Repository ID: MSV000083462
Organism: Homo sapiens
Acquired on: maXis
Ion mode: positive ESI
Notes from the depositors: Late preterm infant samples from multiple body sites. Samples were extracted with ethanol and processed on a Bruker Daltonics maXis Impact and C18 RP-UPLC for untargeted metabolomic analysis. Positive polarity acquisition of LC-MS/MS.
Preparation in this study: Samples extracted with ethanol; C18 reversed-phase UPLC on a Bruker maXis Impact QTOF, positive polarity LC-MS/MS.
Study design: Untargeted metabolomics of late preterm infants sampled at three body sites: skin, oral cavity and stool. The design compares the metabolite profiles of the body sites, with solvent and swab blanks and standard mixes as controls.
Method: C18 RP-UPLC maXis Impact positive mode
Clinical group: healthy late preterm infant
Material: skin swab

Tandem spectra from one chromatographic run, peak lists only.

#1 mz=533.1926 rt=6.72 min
m/z, rel. int.
105.032, 844
106.035, 79
163.072, 999
164.076, 117
178.998, 50
197.009, 89
215.019, 143
240.087, 55
295.080, 43
301.104, 331
359.074, 43
362.121, 918
363.124, 112
381.095, 179
382.099, 44
399.105, 593
400.108, 133
503.130, 932
504.134, 291
505.135, 61
521.140, 340
522.144, 107

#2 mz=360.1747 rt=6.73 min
m/z, rel. int.
105.032, 876
106.036, 69
163.073, 999
164.076, 93
178.999, 41
197.008, 72
215.019, 118

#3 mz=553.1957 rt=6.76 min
m/z, rel. int.
105.032, 130
106.048, 56
149.057, 999
150.060, 81
163.071, 28
193.081, 45
333.088, 165
334.091, 31
388.301, 22
431.161, 158
432.168, 21
553.195, 897

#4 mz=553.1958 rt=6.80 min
m/z, rel. int.
105.032, 68
106.049, 51
121.065, 25
133.081, 28
149.057, 440
150.059, 44
155.098, 16
163.072, 79
193.086, 30
233.074, 26
293.211, 16
333.089, 185
334.088, 33
362.119, 22
388.302, 31
399.102, 21
431.160, 94
432.168, 48
550.309, 19
551.357, 21
551.648, 26
553.197, 999

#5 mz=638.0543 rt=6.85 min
m/z, rel. int.
89.059, 401
102.066, 223
121.063, 323
124.079, 167
133.084, 999
144.075, 631
165.086, 164
166.087, 449
177.109, 558
210.114, 173
221.135, 187
247.200, 530
291.227, 344
337.200, 875
338.207, 247
355.212, 353
365.131, 265
407.196, 258
451.227, 360
495.251, 300
635.417, 217
636.364, 164

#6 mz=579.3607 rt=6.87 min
m/z, rel. int.
89.060, 489
102.068, 153
121.064, 584
124.080, 244
133.085, 999
144.076, 327
146.094, 160
147.081, 227
165.091, 270
166.090, 283
177.111, 509
221.139, 218
242.286, 136
247.205, 509
291.229, 274
363.178, 191
366.139, 143
407.204, 390
451.229, 458
495.253, 348
539.279, 125
569.313, 138

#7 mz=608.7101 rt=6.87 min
m/z, rel. int.
89.061, 500
102.068, 184
121.064, 327
124.080, 250
133.085, 999
144.077, 459
147.081, 178
165.090, 204
166.091, 280
177.112, 552
188.101, 195
221.138, 167
247.205, 617
291.232, 257
363.178, 216
365.137, 183
407.203, 402
451.230, 483
495.255, 244
539.278, 141
605.425, 578
606.424, 368

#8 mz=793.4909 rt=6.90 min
m/z, rel. int.
89.061, 48
121.066, 25
124.082, 17
133.088, 121
144.078, 41
165.093, 18
166.093, 41
177.114, 65
188.104, 28
210.120, 15
221.140, 22
247.209, 74
248.211, 14
291.236, 65
292.238, 20
407.207, 32
451.237, 38
495.264, 23
790.475, 90
790.984, 88
791.489, 46
793.484, 999

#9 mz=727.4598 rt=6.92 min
m/z, rel. int.
89.062, 464
102.070, 174
121.067, 256
124.083, 185
133.089, 999
144.079, 350
147.083, 131
165.093, 174
166.093, 293
177.115, 530
188.107, 172
221.143, 169
247.210, 701
248.214, 137
291.238, 494
407.212, 248
451.239, 273
495.266, 193
724.440, 732
724.942, 717
725.448, 359
725.952, 125

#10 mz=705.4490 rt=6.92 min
m/z, rel. int.
133.088, 50
163.078, 33
177.115, 28
247.210, 32
291.238, 27
365.143, 999
366.146, 186
702.425, 42
702.928, 35

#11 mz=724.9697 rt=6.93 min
m/z, rel. int.
89.062, 420
102.070, 109
121.067, 281
124.083, 178
133.088, 999
144.079, 359
146.097, 126
147.083, 164
155.102, 127
165.095, 124
166.094, 283
177.115, 527
188.106, 137
210.122, 98
221.141, 198
247.210, 699
248.213, 131
291.237, 584
365.143, 247
407.212, 181
451.239, 282
495.264, 149

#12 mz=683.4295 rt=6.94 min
m/z, rel. int.
89.062, 42
121.067, 25
124.083, 13
133.088, 88
144.080, 36
147.083, 16
165.094, 18
166.094, 23
177.115, 42
188.108, 15
247.210, 60
291.237, 42
365.145, 33
366.148, 32
407.214, 20
451.238, 27
495.268, 17
680.413, 78
680.917, 67
681.420, 29
681.918, 13
683.423, 999

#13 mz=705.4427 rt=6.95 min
m/z, rel. int.
89.063, 32
102.071, 14
121.067, 29
124.083, 18
133.088, 86
144.080, 32
147.084, 14
166.094, 33
177.116, 49
188.106, 16
221.143, 17
247.210, 62
291.237, 41
365.144, 316
366.147, 62
407.212, 28
451.239, 27
495.269, 22
702.428, 74
702.931, 65
703.435, 33
705.436, 999

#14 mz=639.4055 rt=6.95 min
m/z, rel. int.
89.062, 31
102.070, 11
121.067, 29
124.083, 13
133.088, 74
144.080, 27
147.082, 13
165.094, 16
166.094, 14
177.115, 33
188.106, 10
247.211, 60
248.214, 14
291.239, 30
407.211, 19
451.240, 23
495.267, 17
636.388, 108
636.890, 73
637.390, 42
637.893, 12
639.396, 999

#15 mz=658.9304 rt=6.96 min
m/z, rel. int.
89.062, 471
102.071, 143
121.067, 338
124.083, 120
133.089, 999
144.079, 415
147.083, 186
149.099, 115
165.094, 148
166.094, 312
177.115, 499
188.107, 185
221.143, 143
247.211, 737
248.214, 124
291.238, 462
292.242, 152
363.188, 111
365.144, 102
407.213, 275
451.241, 344
495.270, 211

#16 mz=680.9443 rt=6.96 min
m/z, rel. int.
89.062, 232
102.070, 71
121.067, 175
124.084, 101
133.089, 563
144.079, 122
147.083, 93
165.094, 110
166.094, 170
177.116, 276
188.107, 78
221.144, 75
247.211, 402
248.215, 74
291.238, 256
292.241, 60
337.112, 357
365.144, 999
366.148, 215
407.213, 135
451.239, 126
495.266, 102

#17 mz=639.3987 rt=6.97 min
m/z, rel. int.
89.062, 41
102.069, 11
121.067, 30
124.083, 13
133.088, 77
144.079, 23
147.084, 17
155.102, 9
165.094, 18
166.093, 16
177.114, 36
221.143, 10
247.210, 53
248.216, 9
291.237, 31
407.211, 23
451.238, 23
495.264, 17
636.386, 92
636.887, 68
637.390, 32
639.394, 999

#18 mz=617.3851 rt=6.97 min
m/z, rel. int.
89.062, 27
121.066, 35
133.088, 67
144.080, 22
166.093, 19
177.115, 35
247.211, 41
291.237, 35
393.979, 17
407.209, 20
413.983, 19
415.983, 17
451.240, 20
455.995, 24
476.000, 23
477.998, 39
540.016, 106
558.025, 41
614.371, 112
614.874, 70
615.376, 36
617.380, 999

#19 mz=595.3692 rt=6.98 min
m/z, rel. int.
89.062, 32
102.069, 11
121.067, 42
124.083, 11
133.088, 66
144.079, 27
147.082, 11
165.093, 15
166.092, 18
177.116, 28
247.210, 47
291.237, 25
363.183, 9
407.212, 19
451.240, 29
495.268, 11
592.357, 115
592.860, 67
593.358, 45
593.686, 15
593.864, 9
595.367, 999

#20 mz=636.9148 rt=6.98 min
m/z, rel. int.
89.062, 533
121.067, 438
124.083, 178
133.088, 999
144.080, 418
147.082, 246
165.093, 175
166.094, 290
177.115, 564
188.107, 119
221.142, 163
247.209, 716
248.212, 160
291.236, 464
337.111, 343
337.210, 228
338.113, 127
407.212, 331
451.240, 365
495.265, 219
633.428, 181
634.435, 151

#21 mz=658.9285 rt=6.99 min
m/z, rel. int.
87.047, 122
89.062, 545
102.070, 141
121.066, 299
124.083, 174
133.088, 999
144.079, 431
147.082, 272
149.098, 174
165.093, 223
166.094, 369
177.114, 502
188.106, 186
221.142, 200
247.210, 765
248.214, 134
291.236, 475
292.239, 142
365.143, 709
407.210, 171
451.239, 310
495.265, 175

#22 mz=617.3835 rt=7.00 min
m/z, rel. int.
89.062, 31
121.067, 37
133.088, 64
144.080, 23
177.115, 34
247.208, 46
291.236, 26
319.229, 83
393.979, 27
407.211, 23
413.983, 26
415.979, 21
451.238, 22
455.994, 34
476.001, 44
477.996, 67
540.015, 181
558.026, 64
614.371, 108
614.872, 63
615.376, 34
617.379, 999

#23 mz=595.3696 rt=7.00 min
m/z, rel. int.
89.062, 28
102.069, 12
121.067, 39
133.088, 57
144.079, 22
147.079, 12
165.093, 16
166.091, 13
177.114, 27
188.106, 10
221.141, 9
247.209, 44
291.237, 27
407.211, 18
451.237, 21
495.263, 22
592.356, 98
592.858, 74
593.359, 39
593.686, 9
593.869, 11
595.366, 999

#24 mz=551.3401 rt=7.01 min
m/z, rel. int.
89.062, 36
121.067, 55
124.081, 13
133.088, 68
144.079, 27
147.083, 22
165.094, 11
166.092, 17
177.114, 34
247.209, 44
291.234, 20
363.189, 14
407.212, 28
451.240, 30
452.241, 12
495.264, 27
548.331, 118
548.834, 90
549.328, 79
549.662, 46
549.838, 10
551.338, 999

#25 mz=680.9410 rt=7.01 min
m/z, rel. int.
89.062, 226
121.066, 145
124.083, 80
133.088, 420
144.080, 131
147.084, 63
165.093, 106
166.092, 112
177.115, 227
188.105, 65
221.142, 65
247.209, 316
248.214, 75
291.237, 185
337.109, 383
338.114, 80
365.142, 999
366.145, 213
407.211, 119
451.237, 99
495.265, 101
677.453, 76

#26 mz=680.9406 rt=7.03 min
m/z, rel. int.
89.062, 162
121.066, 119
124.083, 63
133.088, 401
144.079, 171
147.081, 74
165.092, 79
166.092, 125
177.114, 227
188.105, 63
221.141, 65
247.209, 263
291.236, 217
337.109, 411
338.113, 67
365.142, 999
366.145, 208
407.210, 93
451.236, 117
495.265, 90
677.458, 98
678.457, 69

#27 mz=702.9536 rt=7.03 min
m/z, rel. int.
85.103, 128
89.062, 473
102.068, 133
121.068, 259
124.083, 121
133.088, 999
144.080, 356
147.083, 171
155.101, 124
165.092, 203
166.092, 343
177.115, 619
188.104, 142
221.139, 178
247.209, 590
248.211, 172
291.236, 564
365.142, 566
371.215, 123
407.209, 223
451.237, 294
495.261, 159

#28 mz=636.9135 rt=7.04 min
m/z, rel. int.
89.062, 428
121.066, 298
124.083, 116
133.088, 851
144.079, 258
147.082, 150
165.092, 178
166.095, 180
177.114, 368
184.077, 412
221.141, 115
247.210, 541
291.235, 320
337.109, 999
338.114, 417
353.205, 164
371.215, 115
407.213, 216
451.238, 244
495.265, 187
633.428, 279
634.424, 187

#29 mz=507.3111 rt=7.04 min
m/z, rel. int.
89.062, 44
93.072, 27
121.065, 90
133.088, 99
149.060, 70
149.100, 27
177.116, 39
207.059, 30
221.142, 24
247.208, 54
251.083, 48
277.103, 21
363.175, 21
407.207, 34
451.237, 29
482.292, 22
482.791, 32
495.259, 24
504.304, 168
504.805, 102
505.303, 177
507.313, 999

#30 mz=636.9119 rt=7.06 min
m/z, rel. int.
89.062, 184
121.066, 135
124.080, 67
133.088, 377
135.083, 87
144.078, 167
147.082, 85
165.092, 72
166.093, 111
177.113, 210
184.074, 119
247.208, 340
291.236, 209
319.228, 77
337.109, 999
338.111, 441
339.114, 75
407.210, 112
451.235, 126
495.265, 114
633.426, 258
634.431, 159

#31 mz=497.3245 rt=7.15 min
m/z, rel. int.
89.062, 49
133.086, 48
144.079, 16
177.112, 30
241.197, 18
241.221, 50
251.082, 15
321.126, 17
333.187, 16
375.192, 16
385.251, 21
397.182, 15
433.198, 56
451.205, 16
472.306, 18
472.803, 17
494.314, 183
494.820, 83
495.297, 50
495.817, 20
497.321, 999

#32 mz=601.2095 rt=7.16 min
m/z, rel. int.
89.061, 15
121.067, 6
133.087, 32
144.078, 6
163.076, 14
177.115, 11
233.080, 220
234.085, 19
261.114, 11
365.140, 15
381.097, 264
382.100, 56
383.106, 6
409.129, 12
421.130, 9
428.272, 6
479.170, 65
480.172, 25
598.399, 6
599.358, 7
599.416, 8
601.209, 999

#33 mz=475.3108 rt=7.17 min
m/z, rel. int.
89.060, 44
102.069, 21
124.081, 18
133.087, 76
177.113, 46
221.146, 17
245.055, 16
249.116, 20
251.085, 27
277.101, 30
333.193, 16
371.209, 15
411.134, 17
419.227, 20
433.197, 34
449.169, 39
451.206, 30
472.301, 205
472.804, 157
473.349, 452
473.809, 19
475.310, 999

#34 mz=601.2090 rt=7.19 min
m/z, rel. int.
89.063, 8
133.088, 24
149.058, 9
163.077, 13
177.114, 9
233.080, 161
234.083, 22
261.109, 12
365.138, 16
381.097, 200
382.099, 37
383.103, 6
409.138, 5
421.129, 7
428.275, 7
479.172, 143
480.175, 36
481.175, 5
599.358, 10
599.413, 5
601.209, 999

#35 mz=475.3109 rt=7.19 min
m/z, rel. int.
73.030, 15
85.106, 13
89.061, 43
133.086, 76
177.111, 28
188.105, 14
251.078, 18
333.191, 16
377.217, 20
419.227, 17
433.200, 21
435.220, 13
448.175, 22
449.170, 24
451.175, 17
451.212, 21
472.169, 16
472.298, 200
472.801, 98
473.347, 503
473.805, 14
475.310, 999

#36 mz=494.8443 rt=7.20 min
m/z, rel. int.
89.060, 798
102.068, 218
124.082, 199
133.087, 999
166.091, 243
177.115, 414
221.138, 280
241.224, 243
251.080, 365
277.092, 250
289.166, 241
375.199, 207
419.228, 288
472.301, 378
492.301, 442
492.801, 186
493.243, 252

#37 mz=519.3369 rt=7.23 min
m/z, rel. int.
85.103, 15
89.061, 48
133.087, 58
144.077, 17
166.092, 11
177.113, 23
311.024, 9
316.176, 9
333.192, 16
411.125, 13
431.150, 11
449.168, 25
451.170, 26
472.189, 14
474.184, 16
494.318, 10
516.328, 104
516.376, 24
516.828, 70
517.376, 316
517.831, 15
519.336, 999

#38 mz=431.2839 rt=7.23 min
m/z, rel. int.
85.102, 37
89.061, 62
121.101, 25
124.083, 30
133.091, 97
135.119, 30
155.112, 24
174.074, 28
177.115, 43
233.076, 34
251.081, 59
277.100, 63
303.111, 29
365.155, 39
393.360, 24
406.754, 30
411.365, 27
428.274, 512
428.776, 385
429.320, 999
431.283, 613

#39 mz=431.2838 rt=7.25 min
m/z, rel. int.
89.060, 94
133.088, 156
145.019, 39
161.067, 48
163.027, 43
177.116, 69
189.048, 36
207.056, 44
225.060, 45
233.070, 39
249.117, 38
251.080, 142
277.098, 77
321.129, 59
406.264, 77
406.766, 37
428.275, 753
428.777, 646
429.241, 42
429.322, 999
429.768, 51
431.285, 934

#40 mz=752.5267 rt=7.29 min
m/z, rel. int.
751.523, 999
752.527, 367

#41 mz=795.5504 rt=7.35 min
m/z, rel. int.
795.550, 999

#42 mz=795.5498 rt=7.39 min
m/z, rel. int.
133.087, 7
795.550, 999

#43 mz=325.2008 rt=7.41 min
m/z, rel. int.
139.035, 12
149.048, 25
204.998, 13
207.019, 15
269.138, 111
277.129, 11
293.071, 14
295.071, 11
325.201, 999

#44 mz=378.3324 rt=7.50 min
m/z, rel. int.
71.088, 99
85.103, 351
89.061, 999
90.065, 54
107.073, 62
133.087, 739
134.091, 65
151.097, 210
152.100, 45
159.114, 45
177.113, 118
195.124, 302
196.131, 71
230.155, 65

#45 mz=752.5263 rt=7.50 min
m/z, rel. int.
751.523, 999
752.527, 365

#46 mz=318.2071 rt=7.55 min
m/z, rel. int.
105.035, 59
106.036, 46
119.002, 48
139.053, 51
145.020, 50
149.061, 265
150.064, 235
161.064, 149
163.028, 117
181.039, 87
183.077, 162
189.044, 123
205.094, 119
207.054, 329
225.064, 93
227.107, 115
233.071, 244
251.082, 370
277.099, 255
296.197, 164
296.698, 64
318.208, 999

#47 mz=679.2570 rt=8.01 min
m/z, rel. int.
337.106, 510
338.110, 124
365.138, 999
366.142, 237
367.141, 41
677.484, 786

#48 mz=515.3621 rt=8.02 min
m/z, rel. int.
347.221, 31
397.276, 54
441.207, 19
448.172, 21
451.163, 20
477.333, 37
497.361, 23
513.364, 150
515.359, 999

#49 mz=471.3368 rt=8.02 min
m/z, rel. int.
113.021, 32
137.126, 31
469.348, 132
471.334, 999

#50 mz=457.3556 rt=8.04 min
m/z, rel. int.
121.067, 12
133.100, 19
149.061, 16
149.136, 22
159.119, 14
161.135, 14
175.149, 31
215.145, 20
217.157, 16
265.196, 16
269.230, 17
271.148, 14
403.335, 18
415.190, 19
421.347, 128
422.345, 28
437.349, 23
439.360, 35
440.366, 16
455.348, 189
457.352, 999

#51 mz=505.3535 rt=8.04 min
m/z, rel. int.
156.074, 13
415.188, 35
433.188, 40
502.380, 318
503.291, 22
503.382, 84
505.351, 999

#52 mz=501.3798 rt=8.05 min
m/z, rel. int.
337.163, 11
415.185, 23
433.194, 49
441.204, 13
442.214, 24
451.206, 16
498.280, 63
498.353, 14
499.305, 13
499.379, 270
501.379, 999

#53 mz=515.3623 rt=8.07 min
m/z, rel. int.
397.274, 173
451.173, 34
455.314, 36
512.361, 34
513.363, 184
515.361, 999

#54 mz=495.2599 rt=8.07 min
m/z, rel. int.
133.085, 369
329.079, 140
365.195, 549
385.152, 466
386.159, 122
393.191, 183
441.214, 999
442.214, 205
493.331, 350
495.256, 453

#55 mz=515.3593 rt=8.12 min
m/z, rel. int.
397.275, 100
398.279, 32
513.366, 165
515.359, 999

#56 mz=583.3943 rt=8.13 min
m/z, rel. int.
267.050, 22
267.156, 49
558.019, 49
580.365, 33
580.396, 30
580.886, 24
581.344, 37
581.398, 35
583.396, 999

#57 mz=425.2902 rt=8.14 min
m/z, rel. int.
152.996, 40
162.973, 33
180.988, 117
425.288, 999

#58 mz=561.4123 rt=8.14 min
m/z, rel. int.
108.091, 61
115.075, 55
117.091, 128
249.148, 73
558.362, 52
559.386, 999

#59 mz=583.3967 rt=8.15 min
m/z, rel. int.
267.158, 55
337.105, 49
558.020, 48
580.404, 35
581.417, 40
583.397, 999

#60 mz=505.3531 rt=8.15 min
m/z, rel. int.
156.079, 52
415.190, 89
417.180, 51
433.191, 92
451.207, 46
502.380, 301
503.339, 200
503.388, 84
505.354, 999

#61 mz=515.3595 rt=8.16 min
m/z, rel. int.
397.272, 73
398.274, 35
455.319, 52
512.348, 67
513.366, 326
515.360, 999

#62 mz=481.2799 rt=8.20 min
m/z, rel. int.
207.100, 188
425.220, 78
481.277, 999

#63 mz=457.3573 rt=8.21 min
m/z, rel. int.
119.088, 40
127.040, 239
149.062, 43
153.019, 154
159.121, 45
171.028, 109
199.024, 514
200.028, 54
217.035, 56
437.357, 79
455.344, 70
457.352, 999
